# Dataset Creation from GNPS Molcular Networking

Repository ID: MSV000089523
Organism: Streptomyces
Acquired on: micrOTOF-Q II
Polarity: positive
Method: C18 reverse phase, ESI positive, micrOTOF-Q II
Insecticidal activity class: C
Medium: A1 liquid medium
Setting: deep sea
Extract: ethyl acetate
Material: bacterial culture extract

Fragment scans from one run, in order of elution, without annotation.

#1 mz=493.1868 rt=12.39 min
475.1713:100 457.1587:36 476.1727:25 473.1533:19 493.1868:18 477.1712:15 455.1413:14 491.1681:13 458.1615:10 111.0226:8 439.1560:7 474.1614:7

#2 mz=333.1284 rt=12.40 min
137.0612:100 120.0404:94 316.1480:61 105.0659:39 129.0573:20 273.0947:20 91.0461:17 110.0557:17 315.0990:16 286.0956:15 128.0614:14 95.0540:14 313.0720:13 112.0179:13

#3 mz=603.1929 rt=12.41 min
454.1390:100 374.1311:50 295.1862:38 455.1392:30 375.1289:14 330.1627:13 132.0426:11 333.1292:11 601.2123:10 298.1230:9 372.1303:8 418.1183:7 290.1784:7 584.1642:6

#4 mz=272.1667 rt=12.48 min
104.0473:100 272.1637:39 105.0557:31 115.0525:15 91.0494:13 143.0753:12 116.0592:12 103.0513:10 130.0670:8 144.0771:7 117.0576:7 109.0828:7 106.0632:6 131.0803:6

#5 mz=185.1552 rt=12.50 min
95.0807:100 107.0801:14 126.0331:12 109.0979:11 93.0605:8 96.0841:7 97.0624:6 138.1032:5 105.0587:5 131.0530:5 98.0705:5 115.0758:4

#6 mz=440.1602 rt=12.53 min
440.1594:100 308.1173:95 309.1178:14 310.1134:5 438.2748:5

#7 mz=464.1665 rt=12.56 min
464.1662:100 446.1856:39 433.1171:29 283.1156:23 327.1149:20 462.2009:18 375.1900:17 447.1959:12 281.1207:7 328.1229:7 445.1556:6 376.1915:5 297.1081:5 403.1636:5

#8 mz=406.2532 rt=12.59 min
388.2495:100 370.2401:59 132.0433:50 389.2411:38 387.1480:35 105.0718:32 386.3012:24 281.1273:23 404.2249:16 352.2329:15 107.0845:13 328.1845:13 121.0902:13 319.1677:13

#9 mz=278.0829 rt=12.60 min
126.0332:100 99.0203:51 278.0859:37 98.0024:15 113.0314:13 107.0419:12 104.0546:8 97.0104:7 127.0459:7 118.0579:6 100.0231:6 120.0518:5 105.0448:5 184.0925:5

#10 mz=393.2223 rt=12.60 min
393.2235:100 325.1425:8 375.2102:8 98.0981:7 120.0425:7 391.2129:6 302.1756:5 132.0428:5 307.1146:5 341.2593:5 349.1395:5 91.0519:5 323.2319:4 379.2849:4

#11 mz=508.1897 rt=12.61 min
508.1924:100 382.1587:8 489.1591:5 278.1016:4 491.1411:3 490.1603:3 506.2011:3 452.1603:3 471.1503:3 506.2788:2 120.0499:2 492.1644:2 505.2140:2 453.1617:2

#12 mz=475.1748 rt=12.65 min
459.1473:100 475.1744:44 441.1418:34 473.2159:23 460.1484:19 457.1513:19 300.1611:10 111.0218:9 413.1322:8 105.0706:8 442.1236:7 399.1284:7 458.1564:7 456.1693:7

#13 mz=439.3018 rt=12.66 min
439.3029:100 437.2822:47 291.1157:15 308.1219:12 278.1118:10 105.0617:5 284.1180:4 362.1226:4 106.0641:3 423.1511:3 354.1321:3 107.0686:3 421.1397:3 420.1575:3

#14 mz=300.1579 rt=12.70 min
266.1218:100 284.1270:73 130.0623:30 105.0368:24 160.0386:23 284.0262:23 93.0694:21 109.0944:21 280.1086:20 283.1323:19 91.0435:18 104.0540:17 109.0339:17 298.1141:16

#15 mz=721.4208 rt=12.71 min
721.4117:100 719.2516:9 379.2470:7 414.7697:6 357.1023:6 400.2098:5 368.1398:4 267.0984:4 414.1176:4 356.1414:4 421.2912:4 569.2221:4 311.1021:4 355.1310:4

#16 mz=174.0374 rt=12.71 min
103.0510:100 115.0489:61 98.0594:48 112.0502:45 145.0800:40 144.9931:33 128.0503:20 112.9640:14 95.0401:11

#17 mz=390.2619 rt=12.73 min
278.1049:100 134.0574:51 279.1109:28 107.0846:25 259.0862:15 155.0617:14 152.0678:13 133.0497:11 354.2451:10 106.0662:9 260.0925:9 119.0860:8 91.0497:8 277.0998:8

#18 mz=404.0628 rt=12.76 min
402.3057:100 298.0521:45 346.0650:24 299.0728:14 385.2019:12 105.0692:11 120.0452:11 313.0272:11 348.0579:9 361.0693:9 386.1848:9 367.1691:8 127.0702:8 371.1019:8

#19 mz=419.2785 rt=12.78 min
419.2726:100 346.0605:10 417.2430:5 302.1156:5 403.1397:4 399.2058:4 383.1915:4 384.2130:4 404.0882:4 298.0549:4 95.0483:4 105.0734:4 259.0932:3 272.0816:3

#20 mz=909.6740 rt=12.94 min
399.3446:100 398.3408:71 400.3482:38 401.3463:5

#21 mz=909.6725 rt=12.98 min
399.3438:100 398.3425:69 400.3471:49 401.3521:5

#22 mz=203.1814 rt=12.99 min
105.0676:100 103.0505:43 117.0662:32 119.0854:29 95.0858:25 91.0512:23 115.0542:19 107.0884:15 147.1132:12 109.0929:12 121.0978:9 118.0685:9 133.0997:8 129.0734:8

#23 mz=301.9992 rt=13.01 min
255.9922:100 301.9974:17 256.9936:16 257.9887:15 283.9864:5

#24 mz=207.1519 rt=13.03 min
121.0771:100 104.0488:68 96.0754:44 103.0475:39 95.0559:35 94.0593:34 150.0928:27 130.0652:20 149.1093:20 105.0629:18 108.0706:17 146.0445:16 107.0645:16 129.0122:13

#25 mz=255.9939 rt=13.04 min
105.0625:100 106.0765:65 107.0833:63 255.9932:47 109.0922:40 168.1118:40 104.0517:34 109.0075:34 137.0914:33 142.0593:32 153.1119:32 147.0630:29 132.0445:26 133.0659:26

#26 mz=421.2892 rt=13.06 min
421.2849:100 419.2705:19 278.1078:7 105.0651:4 401.2004:3 403.2199:3 388.2850:3 386.1964:3 279.1175:3 132.0427:3 121.0617:2 387.1807:2 284.0977:2 289.0784:2

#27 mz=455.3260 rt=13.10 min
455.3246:100 394.3112:14 395.3127:4 453.2547:3 412.3243:3 107.0824:2 378.2777:2 354.2748:2 342.2786:1 411.3394:1 392.2818:1 366.2650:1 382.3056:1 108.0805:1

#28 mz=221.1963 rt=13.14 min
105.0650:100 107.0788:84 95.0805:76 91.0527:59 119.0853:48 123.1143:39 147.1120:36 109.1030:32 93.0662:25 115.0511:25 120.0903:21 106.0690:21 130.0732:19 149.1351:17

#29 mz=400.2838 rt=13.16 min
398.3419:100 98.0927:16

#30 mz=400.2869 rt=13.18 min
398.3419:100 98.0937:16

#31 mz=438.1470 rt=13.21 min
438.1505:100 419.1459:37 291.1064:31 436.1740:19 419.2546:13 269.0732:13 346.1095:11 301.1092:11 146.0620:10 422.1538:10 105.0675:10 109.0590:10 420.1432:10 299.0772:9

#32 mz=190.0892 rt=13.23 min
103.0485:100 130.0610:88 91.0486:84 131.0764:54 104.0536:46 102.0416:38 132.0891:35 115.0625:30 117.0529:25 129.0436:21 116.0609:20 119.0594:18 128.0515:17 123.1192:15

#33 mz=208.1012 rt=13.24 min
130.0637:100 172.0774:36 128.0481:31 103.0515:29 131.0696:23 154.0660:14 146.0816:13 129.0478:10 118.0637:10 144.0812:9 104.0502:8 115.0530:7 173.0786:5 102.0434:5

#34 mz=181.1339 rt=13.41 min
109.0965:100 91.0485:76 97.0268:44 105.0668:42 95.0806:41 110.1103:32 167.0685:32 107.0635:30 136.1099:29 94.0613:28 117.0613:25 122.0692:25 112.0027:22 111.0409:17

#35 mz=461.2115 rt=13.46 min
461.2072:100 443.1981:37 425.1925:15 444.1973:14 399.2068:8 426.1765:5 417.2134:4 111.0290:4 400.2125:4 381.1929:4 445.1945:4 401.1835:3 427.1863:3 407.1797:3

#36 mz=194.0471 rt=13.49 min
105.0643:100 109.0981:62 107.0744:61 91.0516:58 106.0660:49 121.0771:40 119.0900:39 111.0752:37 97.0564:32 94.0700:30 103.0592:23 115.0530:21 149.0365:20 136.0807:19

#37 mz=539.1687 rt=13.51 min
521.1625:100 424.1791:89 425.1820:57 423.1679:53 503.1497:39 442.1816:31 441.1833:31 504.1527:30 522.1593:28 537.2427:24 405.1571:21 380.1786:20 455.1435:20 379.1801:17

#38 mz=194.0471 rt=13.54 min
105.0687:100 91.0502:76 109.0900:76 97.0549:67 119.0826:47 106.0689:46 95.0837:46 92.0505:44 103.0476:38 94.0601:30 107.0535:25 136.0712:25 96.0672:25 93.0561:24

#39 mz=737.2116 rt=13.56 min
369.1066:100 367.0741:67 351.0916:41 321.0687:36 370.1105:30 148.0384:30 368.0741:18 287.0763:17 176.0720:15 315.0786:13 303.0558:11 323.0969:10 271.0912:9 333.0820:8

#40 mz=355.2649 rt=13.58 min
355.2607:100 105.0666:9 337.2470:8 107.0769:8 336.1391:8 104.0469:7 339.0979:7 319.1186:7 275.1966:6 337.1257:6 133.0913:5 91.0524:4 291.1344:4 303.2318:4

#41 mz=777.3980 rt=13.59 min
369.1097:100 370.1079:37 148.0361:24 351.1004:16 287.0807:12 315.0808:10 421.2596:9 289.0923:8 333.0992:7 278.0907:7 419.2660:6 352.0995:6 301.1583:6 288.0697:5

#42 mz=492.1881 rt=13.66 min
473.1561:100 355.1437:87 475.1615:51 474.1519:31 356.1447:27 476.1628:24 337.1315:21 425.1537:20 105.0659:18 490.1679:14 456.1395:12 455.1589:10 309.1423:9 266.1108:9

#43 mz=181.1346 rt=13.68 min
109.1001:100 110.0443:67 107.0442:43 97.0788:38 91.0497:30 105.0638:22 103.0508:20 120.0391:19 119.0805:19 113.0554:17 121.0446:16 155.0770:15 89.0335:14 95.0452:13

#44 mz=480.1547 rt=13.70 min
343.1066:100 480.1561:56 325.0981:41 297.1002:33 344.1119:23 460.1775:23 461.1763:14 478.1801:9 315.1089:8 326.0999:8 116.0465:7 298.1016:6 271.0851:6 459.1710:5

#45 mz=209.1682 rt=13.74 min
121.0726:100 104.0459:52 108.0761:33 107.0629:29 115.0509:28 94.0609:26 135.0910:25 123.0893:23 122.0783:22 153.1027:22 130.0650:21 133.0728:21 105.0481:19 103.0587:17

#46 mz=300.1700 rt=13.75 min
300.1679:100 255.9878:74 147.0565:27 283.9902:17 282.1580:13 298.1432:9 105.0654:9 109.0093:9 256.9973:9 107.0678:8 168.0056:8 103.0472:6 278.1031:6 104.0406:6

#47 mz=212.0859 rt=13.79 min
140.0483:100 113.0378:45 115.0552:24 141.0492:17 91.0500:15 114.0445:14 108.0589:12 166.0550:9 185.0675:7 122.0810:6 168.0604:6 98.0583:6 167.0614:6 123.0707:6

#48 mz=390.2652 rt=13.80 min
134.0582:100 105.0687:54 107.0835:42 119.0825:33 106.0674:29 109.0972:27 95.0807:21 152.0719:18 121.0977:17 91.0504:16 133.1003:15 123.1132:14 93.0669:9 116.0524:8

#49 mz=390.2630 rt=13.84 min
134.0578:100 105.0682:56 119.0830:36 106.0644:34 152.0709:33 109.0988:30 107.0867:28 91.0513:19 121.0963:18 95.0816:16 123.1132:13 116.0498:10 133.1024:10 93.0664:9

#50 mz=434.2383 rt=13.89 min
352.2257:100 434.2326:68 132.0440:54 353.2320:17 105.0670:14 419.2574:11 415.1979:10 432.2819:9 150.0551:9 133.0475:8 104.0494:8 419.1503:7 119.0851:7 325.1128:6

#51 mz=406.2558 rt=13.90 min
286.1803:100 287.1800:17 268.1711:11 406.2578:10 370.2388:9 388.2459:9 132.0467:8 352.2250:4

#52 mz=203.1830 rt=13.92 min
105.0656:100 91.0496:38 107.0803:34 95.0778:26 103.0529:21 115.0475:20 121.0994:18 117.0737:16 129.0661:14 119.0921:11 118.0653:10 109.1034:9 145.0939:9 147.0530:8

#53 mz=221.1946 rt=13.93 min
105.0686:100 109.1010:63 95.0802:62 107.0858:61 91.0498:44 93.0671:28 121.0995:24 123.1135:24 119.0835:24 111.1144:23 103.0519:22 97.0604:13 106.0758:13 135.1147:12

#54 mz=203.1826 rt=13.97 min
105.0695:100 91.0504:45 95.0810:45 107.0838:30 117.0719:28 115.0554:28 109.1029:23 119.0864:23 103.0499:22 106.0755:18 133.0934:11 93.0664:10 92.0505:10 118.0751:9

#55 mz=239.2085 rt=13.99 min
105.0669:100 107.0838:72 95.0820:60 109.0981:49 119.0842:41 123.1135:36 93.0664:35 91.0512:31 121.1017:24 111.1118:18 133.1028:16 147.1175:13 103.0532:12 104.0559:8

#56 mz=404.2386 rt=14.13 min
132.0429:100 150.0583:19 105.0343:14 104.0500:13 133.0491:9 107.0822:7 119.0824:5 121.0903:4 402.2769:4

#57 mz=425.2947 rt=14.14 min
353.2462:100 423.2857:67 371.2588:65 407.1417:54 105.0666:28 354.2525:25 119.0833:16 343.1246:14 408.1499:14 389.2663:13 333.1283:12 409.1805:12 133.0981:11 116.0524:10

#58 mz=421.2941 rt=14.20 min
421.2906:100 419.2647:4 361.1174:1 132.0439:1 369.2479:1 405.1203:1 105.0700:1 343.1080:1 333.1304:1 130.0714:1 401.2351:1 256.1243:1

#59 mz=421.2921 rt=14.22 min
421.2907:100 419.2818:3 405.1092:1 271.1072:1 343.1225:1 403.1693:1 315.0966:1 333.1239:1 387.1283:1 284.1077:1 108.0822:1 384.1900:1 386.1899:1 405.2358:1

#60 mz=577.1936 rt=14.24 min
577.1956:100 293.0945:12 275.0757:9 575.2048:9 575.3493:8 574.3876:5 91.0472:5 341.1066:4 339.1253:4 123.0218:4 294.0963:4 557.2126:4 427.1337:3 350.1436:3
